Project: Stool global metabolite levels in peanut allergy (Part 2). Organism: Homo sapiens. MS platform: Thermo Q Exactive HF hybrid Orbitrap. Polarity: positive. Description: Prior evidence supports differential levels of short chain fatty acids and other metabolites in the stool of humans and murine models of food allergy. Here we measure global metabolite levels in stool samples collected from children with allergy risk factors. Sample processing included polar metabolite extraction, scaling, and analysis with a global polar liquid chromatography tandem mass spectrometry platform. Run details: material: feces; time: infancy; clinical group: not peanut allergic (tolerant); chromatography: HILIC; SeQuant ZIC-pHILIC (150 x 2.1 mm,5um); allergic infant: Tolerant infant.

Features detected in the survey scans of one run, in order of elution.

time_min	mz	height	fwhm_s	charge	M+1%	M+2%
8.44	77.9378	9.1e4	11	-	-	-
8.44	174.0766	9.0e4	18	-	-	-
8.46	230.1125	6.4e5	26	-	-	-
8.46	218.1016	6.2e5	11	-	-	-
8.46	144.9825	5.5e5	34	-	-	-
8.46	164.0921	4.6e5	15	-	-	-
8.46	145.0611	4.5e5	13	-	-	-
8.46	203.1382	3.0e5	13	-	-	-
8.46	74.0608	2.6e5	49	-	-	-
8.46	194.1023	1.8e5	18	-	-	-
8.46	382.1802	1.8e5	11	-	-	-
8.46	347.0965	1.8e5	9	-	-	-
8.46	245.0816	1.6e5	18	-	-	-
8.46	139.0874	1.4e5	13	-	-	-
8.46	238.0922	1.4e5	15	-	-	-
8.46	84.0815	1.4e5	9	-	-	-
8.46	281.1144	1.3e5	18	-	-	-
8.46	227.1142	1.2e5	21	-	-	-
8.46	194.0488	1.2e5	9	-	-	-
8.46	93.0580	1.2e5	10	-	-	-
8.46	333.1570	1.1e5	15	-	-	-
8.46	178.0868	1.0e5	13	-	-	-
8.46	330.1152	9.9e4	15	-	-	-
8.46	198.0768	9.1e4	6	-	-	-
8.50	230.1145	6.1e5	33	-	-	-
8.50	316.1737	5.4e5	18	1	17	-
8.50	316.1769	4.9e5	19	1	19	-
8.50	171.1133	3.8e5	25	-	-	-
8.50	160.0972	2.9e5	15	-	-	-
8.50	160.0372	2.8e5	16	-	-	-
8.50	138.0715	2.5e5	18	-	-	-
8.50	137.6705	2.2e5	18	-	-	-
8.50	138.4415	2.1e5	16	-	-	-
8.50	284.1354	2.0e5	15	-	-	-
8.50	207.1598	1.7e5	22	-	-	-
8.50	217.0810	1.3e5	13	-	-	-
8.50	94.0658	1.2e5	10	-	-	-
8.50	137.7005	1.2e5	15	-	-	-
8.50	162.1128	1.2e5	9	-	-	-
8.50	138.4112	1.1e5	11	-	-	-
8.50	317.1776	1.1e5	15	-	-	-
8.52	221.0941	6.3e5	13	-	-	-
8.52	218.1027	6.1e5	31	-	-	-
8.52	223.0997	3.1e5	22	-	-	-
8.52	284.1326	2.9e5	13	-	-	-
8.52	465.1717	2.1e5	12	-	-	-
8.52	498.1677	1.9e5	16	-	-	-
8.52	281.1116	1.9e5	12	-	-	-
8.52	138.1145	1.7e5	13	-	-	-
8.52	467.1834	1.5e5	16	-	-	-
8.52	198.0212	1.4e5	15	-	-	-
8.52	247.0912	1.4e5	16	-	-	-
8.52	146.0604	1.1e5	7	-	-	-
8.52	458.1618	1.1e5	9	-	-	-
8.52	93.0575	1.1e5	16	-	-	-
8.52	188.0912	1.1e5	27	-	-	-
8.52	247.1103	1.0e5	10	-	-	-
8.52	302.1330	9.7e4	29	-	-	-
8.52	142.0864	9.7e4	11	-	-	-
8.54	130.0503	1.6e5	10	-	-	-
8.54	199.0624	1.3e5	18	-	-	-
8.54	477.1896	1.3e5	13	1	23	-
8.54	247.0933	1.1e5	12	-	-	-
8.54	105.0428	1.1e5	19	-	-	-
8.57	203.1033	3.4e5	22	-	-	-
8.57	145.0476	2.8e5	15	-	-	-
8.57	144.0659	2.8e5	23	-	-	-
8.57	199.0642	2.7e5	16	-	-	-
8.57	345.1276	2.4e5	17	-	-	-
8.57	166.0869	1.9e5	6	-	-	-
8.57	178.0656	1.9e5	13	-	-	-
8.57	178.1517	1.8e5	14	-	-	-
8.57	465.1668	1.7e5	13	-	-	-
8.57	493.2114	1.7e5	12	-	-	-
8.57	190.0822	1.6e5	7	-	-	-
8.57	198.0229	1.5e5	13	-	-	-
8.57	245.1598	1.5e5	12	-	-	-
8.57	631.1234	1.5e5	9	-	-	-
8.57	467.1879	1.3e5	7	-	-	-
8.57	247.1303	1.2e5	13	-	-	-
8.57	252.0968	1.0e5	19	-	-	-
8.59	476.1861	5.1e5	19	1	18	-
8.59	116.0711	2.4e5	18	-	-	-
8.59	498.1725	2.0e5	10	-	-	-
8.59	152.0710	1.6e5	20	-	-	-
8.59	214.0900	1.6e5	7	-	-	-
8.59	171.1497	1.5e5	30	-	-	-
8.59	314.1580	1.3e5	19	-	-	-
8.59	314.1613	1.2e5	11	-	-	-
8.59	282.0993	1.2e5	13	-	-	-
8.59	239.1015	1.1e5	7	-	-	-
8.59	170.0818	8.8e4	14	-	-	-
8.61	111.0560	2.0e5	4	-	-	-
8.61	493.2181	1.2e5	17	-	-	-
8.64	261.1458	1.5e5	18	-	-	-
8.64	245.1622	8.9e4	14	-	-	-
8.66	130.0616	1.8e5	16	-	-	-
8.66	345.1313	1.7e5	10	-	-	-
8.66	308.0739	1.6e5	21	-	-	-
8.66	247.1276	1.1e5	15	-	-	-
